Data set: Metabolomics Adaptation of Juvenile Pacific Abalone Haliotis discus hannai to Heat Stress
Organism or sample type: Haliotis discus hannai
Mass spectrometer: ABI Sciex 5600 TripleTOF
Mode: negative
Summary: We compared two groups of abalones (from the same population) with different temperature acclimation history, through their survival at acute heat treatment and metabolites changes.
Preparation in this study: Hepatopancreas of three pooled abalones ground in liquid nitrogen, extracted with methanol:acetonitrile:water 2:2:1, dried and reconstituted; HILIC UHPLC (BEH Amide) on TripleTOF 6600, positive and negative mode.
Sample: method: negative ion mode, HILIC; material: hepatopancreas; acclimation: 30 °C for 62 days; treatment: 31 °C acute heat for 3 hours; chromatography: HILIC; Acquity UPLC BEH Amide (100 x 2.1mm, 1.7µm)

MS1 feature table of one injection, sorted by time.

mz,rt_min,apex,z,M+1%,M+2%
185.023,0.94,4.4e3,-,-,-
220.040,0.94,4.1e3,-,-,-
243.777,0.94,4.1e3,-,-,-
286.753,0.94,3.3e3,-,-,-
242.760,0.94,2.8e3,-,-,-
368.237,0.94,2.6e3,-,-,-
313.979,0.94,2.1e3,-,-,-
198.807,0.94,2.1e3,-,-,-
241.780,0.94,2.0e3,-,-,-
272.839,0.94,2.0e3,-,-,-
1148.505,0.94,1.5e3,-,-,-
295.936,0.95,1.1e4,1,8,97
356.820,0.95,6.9e3,-,-,-
224.894,0.95,4.4e3,-,-,-
354.819,0.95,3.8e3,-,-,-
358.818,0.95,3.7e3,-,-,-
236.767,0.95,3.2e3,-,-,-
185.019,0.95,2.8e3,-,-,-
307.102,0.95,2.7e3,-,-,-
382.115,0.95,2.2e3,-,-,-
222.775,0.95,1.6e3,-,-,-
200.805,0.95,1.5e3,-,-,-
615.213,0.96,1.5e4,-,-,-
303.901,0.96,1.1e4,-,-,-
1147.513,0.96,2.6e3,1,56,-
454.140,0.96,2.1e3,-,-,-
396.093,0.96,2.0e3,-,-,-
351.066,0.96,1.8e3,-,-,-
339.994,0.98,1.3e4,-,-,-
367.234,0.98,1.3e4,-,-,-
180.849,0.98,7.9e3,1,15,-
414.073,0.98,7.7e3,-,-,-
336.995,0.98,5.9e3,-,-,-
391.132,0.98,5.6e3,-,-,-
265.952,0.98,5.0e3,-,-,-
243.030,0.98,4.6e3,-,-,-
360.078,0.98,4.2e3,-,-,-
136.937,0.98,4.1e3,-,-,-
389.053,0.98,3.3e3,-,-,-
317.899,0.98,3.1e3,-,-,-
304.102,0.98,1.9e3,-,-,-
311.909,0.98,1.6e3,-,-,-
494.256,0.99,8.0e3,-,-,-
393.130,0.99,6.5e3,-,-,-
413.032,0.99,2.3e3,-,-,-
1150.506,0.99,2.0e3,-,-,-
411.035,1.00,1.4e4,-,-,-
301.902,1.00,1.2e4,-,-,-
280.079,1.00,1.1e4,-,-,-
492.324,1.00,4.2e3,-,-,-
302.120,1.00,2.8e3,-,-,-
232.973,1.00,2.6e3,-,-,-
472.876,1.00,2.6e3,-,-,-
318.014,1.00,2.5e3,-,-,-
355.971,1.00,2.1e3,-,-,-
427.010,1.00,2.1e3,-,-,-
450.294,1.00,2.0e3,-,-,-
228.045,1.01,9.8e3,-,-,-
257.010,1.01,7.1e3,-,-,-
267.210,1.01,6.7e3,-,-,-
193.425,1.01,3.2e3,-,-,-
449.291,1.01,3.2e3,-,-,-
290.122,1.01,3.0e3,-,-,-
395.266,1.01,2.9e3,-,-,-
278.066,1.01,2.9e3,-,-,-
268.027,1.01,2.3e3,-,-,-
376.236,1.01,2.2e3,-,-,-
158.919,1.01,2.2e3,-,-,-
214.044,1.01,1.8e3,-,-,-
306.116,1.01,1.7e3,-,-,-
315.100,1.01,1.6e3,-,-,-
106.985,1.02,6.4e3,-,-,-
332.134,1.02,3.5e3,-,-,-
635.195,1.02,2.0e3,-,-,-
281.113,1.03,1.3e4,-,-,-
85.033,1.03,8.5e3,-,-,-
436.130,1.03,4.3e3,1,44,104
346.073,1.03,3.7e3,-,-,-
459.075,1.03,2.2e3,-,-,-
637.197,1.03,1.6e3,-,-,-
204.044,1.04,1.5e4,-,-,-
281.117,1.04,1.4e4,-,-,-
299.071,1.04,7.2e3,-,-,-
128.670,1.04,5.4e3,-,-,-
291.209,1.04,3.8e3,-,-,-
518.862,1.04,3.5e3,-,-,-
117.933,1.04,2.9e3,-,-,-
227.000,1.04,2.7e3,-,-,-
211.143,1.04,2.7e3,-,-,-
470.876,1.04,2.3e3,-,-,-
377.193,1.04,2.2e3,-,-,-
481.190,1.04,1.5e3,-,-,-
221.035,1.05,1.1e4,-,-,-
244.057,1.05,1.1e4,-,-,-
353.251,1.05,8.4e3,1,25,-
681.311,1.05,7.1e3,1,35,18
212.035,1.05,6.9e3,-,-,-
456.229,1.05,5.7e3,1,17,-
238.014,1.05,5.7e3,-,-,-
486.271,1.05,4.9e3,-,-,-
234.055,1.05,4.8e3,-,-,-
279.043,1.05,4.6e3,-,-,-
299.275,1.05,4.1e3,-,-,-
629.269,1.05,4.0e3,1,58,-
551.229,1.05,3.6e3,-,-,-
476.302,1.05,3.5e3,-,-,-
392.176,1.05,3.4e3,-,-,-
510.336,1.05,2.9e3,-,-,-
480.191,1.05,2.7e3,-,-,-
352.040,1.05,2.7e3,-,-,-
410.126,1.05,2.1e3,-,-,-
321.260,1.05,2.0e3,-,-,-
293.951,1.05,2.0e3,-,-,-
140.017,1.05,2.0e3,-,-,-
246.057,1.05,1.9e3,-,-,-
515.334,1.05,1.8e3,-,-,-
162.028,1.05,1.7e3,-,-,-
417.002,1.05,1.7e3,-,-,-
256.041,1.05,1.6e3,-,-,-
597.274,1.05,1.6e3,-,-,-
402.178,1.05,1.6e3,-,-,-
358.221,1.05,1.5e3,-,-,-
487.274,1.06,6.0e3,-,-,-
171.147,1.06,4.8e3,-,-,-
1089.558,1.06,4.4e3,1,91,36
274.091,1.06,4.2e3,-,-,-
155.078,1.06,4.2e3,-,-,-
750.297,1.06,3.8e3,1,62,-
285.197,1.06,3.3e3,-,-,-
489.289,1.06,3.1e3,-,-,-
685.338,1.06,2.8e3,1,42,-
419.200,1.06,2.6e3,-,-,-
355.052,1.06,2.5e3,-,-,-
596.282,1.06,2.5e3,1,52,-
363.209,1.06,2.4e3,-,-,-
207.150,1.06,2.4e3,-,-,-
590.267,1.06,2.3e3,-,-,-
387.166,1.06,2.0e3,-,-,-
1123.562,1.06,1.6e3,-,-,-
288.103,1.06,1.5e3,-,-,-
317.228,1.07,1.5e4,1,23,-
532.274,1.07,1.4e4,-,-,-
531.267,1.07,1.4e4,-,-,-
337.052,1.07,7.1e3,-,-,-
271.242,1.07,6.4e3,-,-,-
315.211,1.07,5.5e3,-,-,-
548.269,1.07,4.7e3,-,-,-
565.271,1.07,3.7e3,1,40,-
301.230,1.07,3.6e3,-,-,-
232.039,1.07,3.4e3,-,-,-
550.282,1.07,3.3e3,-,-,-
618.265,1.07,3.1e3,1,60,-
175.033,1.07,2.9e3,-,-,-
302.124,1.07,2.9e3,-,-,-
476.086,1.07,2.8e3,-,-,-
283.038,1.07,2.7e3,-,-,-
286.089,1.07,2.7e3,-,-,-
340.218,1.07,2.1e3,-,-,-
394.175,1.07,2.0e3,-,-,-
511.238,1.07,1.9e3,-,-,-
394.056,1.07,1.9e3,-,-,-
414.183,1.07,1.8e3,-,-,-
271.053,1.07,1.7e3,-,-,-
528.336,1.07,1.7e3,-,-,-
258.157,1.07,1.7e3,-,-,-
308.041,1.07,1.6e3,-,-,-
222.092,1.08,1.1e4,-,-,-
547.262,1.08,6.4e3,-,-,-
265.161,1.08,6.4e3,-,-,-
282.042,1.08,5.6e3,-,-,-
143.114,1.08,5.5e3,-,-,-
212.032,1.08,5.3e3,-,-,-
555.266,1.08,5.0e3,1,53,-
281.262,1.08,4.1e3,-,-,-
213.018,1.08,3.6e3,-,-,-
488.280,1.08,3.5e3,-,-,-
260.110,1.08,3.3e3,-,-,-
428.195,1.08,2.6e3,-,-,-
364.033,1.08,2.6e3,-,-,-
707.323,1.08,2.6e3,1,56,-
385.150,1.08,2.3e3,-,-,-
679.258,1.08,2.2e3,-,-,-
275.215,1.08,2.1e3,-,-,-
325.080,1.08,2.1e3,-,-,-
591.244,1.08,1.8e3,-,-,-
323.016,1.08,1.7e3,-,-,-
209.022,1.08,1.7e3,-,-,-
259.052,1.08,1.5e3,-,-,-
1121.546,1.09,4.2e3,1,85,-
329.189,1.09,4.2e3,-,-,-
220.075,1.09,3.7e3,-,-,-
629.277,1.09,3.6e3,1,63,-
695.344,1.09,2.4e3,1,53,-
604.261,1.09,2.3e3,-,-,-
63.995,1.09,2.0e3,-,-,-
364.234,1.09,1.6e3,-,-,-
1121.560,1.11,4.5e3,1,81,-
254.993,1.11,1.8e3,-,-,-
355.264,1.11,1.6e3,-,-,-
199.143,1.12,1.2e4,1,14,-
